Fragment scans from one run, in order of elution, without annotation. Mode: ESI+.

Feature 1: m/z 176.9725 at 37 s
159.0646 ... 3935
158.9596 ... 2788
152.9372 ... 3935
130.9998 ... 4589
128.9501 ... 4262
125.0021 ... 4589
120.0553 ... 4917
119.0469 ... 3769
118.9823 ... 3606
116.9773 ... 3442
91.0559 ... 4589
84.9602 ... 9999

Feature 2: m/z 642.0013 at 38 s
639.9644 ... 1965
619.2236 ... 2820
617.9748 ... 1367
616.6729 ... 3503
602.0151 ... 9999
562.0106 ... 3247
558.9744 ... 2051
540.0090 ... 1452
538.0162 ... 3418
517.9124 ... 1538
473.9421 ... 1709
455.9883 ... 2563
440.1266 ... 1452
432.9694 ... 1367
412.8790 ... 1367
359.9634 ... 1452
357.9536 ... 1623
357.8042 ... 1880
303.8603 ... 1794
141.0714 ... 2649

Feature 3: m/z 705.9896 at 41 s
685.9760 ... 1357
644.0158 ... 9999
643.9623 ... 1821
602.0302 ... 3278
599.9498 ... 530
592.8797 ... 828
582.0242 ... 2780
563.2139 ... 960
540.0057 ... 629
536.9681 ... 596
518.0090 ... 662
508.8008 ... 530
499.9882 ... 563
495.8264 ... 563
407.3202 ... 1126
402.9142 ... 629
393.9507 ... 828
371.0182 ... 795
334.8536 ... 927
269.9965 ... 828
246.9190 ... 596
228.9704 ... 563
162.9206 ... 563
89.1165 ... 1159

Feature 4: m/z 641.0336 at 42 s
635.1431 ... 1562
617.9674 ... 1719
603.8641 ... 1640
602.0333 ... 9999
582.0030 ... 2031
574.8467 ... 1719
573.0870 ... 1719
568.7184 ... 2109
494.7121 ... 1484
492.8162 ... 1953
470.2458 ... 1875
450.8110 ... 1484
448.9114 ... 2734
447.9384 ... 2344
441.8076 ... 2187
439.9781 ... 1328
428.7986 ... 1953
405.1035 ... 1406
393.9655 ... 1875
388.7331 ... 1640
384.8537 ... 1953
354.9361 ... 1328
332.9374 ... 1562
297.2205 ... 2187
262.9353 ... 2500
249.9045 ... 3047
248.9233 ... 1484
132.9894 ... 1484

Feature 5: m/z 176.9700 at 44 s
172.9527 ... 4323
158.9619 ... 8920
158.9463 ... 3108
157.9944 ... 3108
153.9503 ... 3647
137.9617 ... 2568
124.9674 ... 3647
119.0843 ... 4594
119.0509 ... 9999
108.9554 ... 5000
95.0831 ... 2568

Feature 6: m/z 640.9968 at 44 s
640.9966 ... 9999
603.0262 ... 2458
602.0327 ... 4179
601.9969 ... 4672
533.0015 ... 1639
522.0062 ... 1557
521.7740 ... 1557
518.9908 ... 1968
471.6958 ... 1311
464.6725 ... 1968
456.8194 ... 1476
429.8269 ... 1639
393.9693 ... 1803
373.9612 ... 1639
315.0054 ... 1476
287.9500 ... 1394
248.9832 ... 1968
224.9588 ... 1721
200.8912 ... 1803
168.0083 ... 1968

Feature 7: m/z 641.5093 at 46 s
639.9531 ... 1832
619.9656 ... 2290
605.3484 ... 2900
602.0217 ... 9999
599.9376 ... 4655
597.9622 ... 1755
527.9620 ... 2290
522.0153 ... 1908
518.0005 ... 1450
515.1633 ... 1450
512.3354 ... 2367
498.0017 ... 1832
473.7680 ... 3281
459.9986 ... 1908
454.9785 ... 1527
435.9846 ... 1755
424.8469 ... 2442
377.2132 ... 1832
370.8464 ... 1603
359.2362 ... 1450
358.9361 ... 1527
351.9675 ... 2671
331.9529 ... 1908
321.8349 ... 1985
305.9536 ... 2290
291.9374 ... 1832
247.9300 ... 1832
125.9910 ... 1680

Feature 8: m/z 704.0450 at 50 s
657.9885 ... 474
657.6858 ... 737
650.4728 ... 763
644.9972 ... 1974
644.0176 ... 9999
643.9292 ... 632
628.6768 ... 605
627.8694 ... 553
627.2213 ... 1158
622.0177 ... 816
621.7687 ... 710
621.3612 ... 1079
620.7516 ... 579
603.0356 ... 500
602.0195 ... 921
582.8820 ... 868
582.0104 ... 632
517.9375 ... 605
450.8969 ... 553
447.9386 ... 605
434.9129 ... 632
432.9066 ... 684
411.8724 ... 553
403.7971 ... 632
317.8027 ... 526
311.0013 ... 921
84.9102 ... 816
84.0823 ... 684

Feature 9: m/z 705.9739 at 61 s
705.9720 ... 3679
685.9800 ... 622
659.9725 ... 466
656.9146 ... 414
645.0081 ... 1243
644.9520 ... 622
644.0112 ... 9999
643.9014 ... 414
622.0318 ... 570
602.0168 ... 1269
597.9436 ... 466
594.0346 ... 751
590.9188 ... 570
590.0059 ... 466
587.1892 ... 492
542.0002 ... 622
540.2867 ... 518
517.9907 ... 414
502.0012 ... 544
497.3047 ... 544
455.9942 ... 622
421.9973 ... 829
362.9980 ... 596
332.9343 ... 544
287.9391 ... 440
269.9374 ... 803
251.9229 ... 648
84.9119 ... 440

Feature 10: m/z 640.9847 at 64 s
640.9937 ... 5122
633.9888 ... 1463
602.0309 ... 9999
597.9595 ... 2927
581.9874 ... 2032
572.0582 ... 1463
540.0143 ... 1626
538.0112 ... 1382
532.8005 ... 1463
522.9864 ... 1463
516.7512 ... 1544
455.9899 ... 1544
437.9881 ... 2032
436.8425 ... 2439
369.9653 ... 1301
363.2625 ... 2276
332.9619 ... 2357
327.9634 ... 1708
288.9118 ... 1544
266.9276 ... 2195
191.9717 ... 2357

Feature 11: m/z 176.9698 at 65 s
176.9692 ... 8544
170.9635 ... 3818
167.0620 ... 7997
153.9609 ... 4909
135.9440 ... 4545
128.9491 ... 3274
126.9701 ... 6181
125.0023 ... 9999
123.1161 ... 4726
120.9792 ... 4362
119.0450 ... 7997

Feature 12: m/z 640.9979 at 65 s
641.0030 ... 9999
637.9697 ... 1578
622.0384 ... 2434
622.0007 ... 1184
602.0140 ... 4538
597.9584 ... 1514
594.0793 ... 1974
582.1673 ... 1382
582.0114 ... 1578
577.0892 ... 1974
570.7394 ... 2171
541.4089 ... 1448
541.0114 ... 1448
540.0112 ... 1710
518.0269 ... 1578
501.9819 ... 1053
477.2808 ... 1118
452.5406 ... 2368
398.8534 ... 1316
371.9728 ... 1514
307.9908 ... 2106
287.9479 ... 1382
246.9260 ... 1316

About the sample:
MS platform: maXis
Study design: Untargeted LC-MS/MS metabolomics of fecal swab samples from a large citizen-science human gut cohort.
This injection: run type: blank
Study: AmericanGut3K dataset
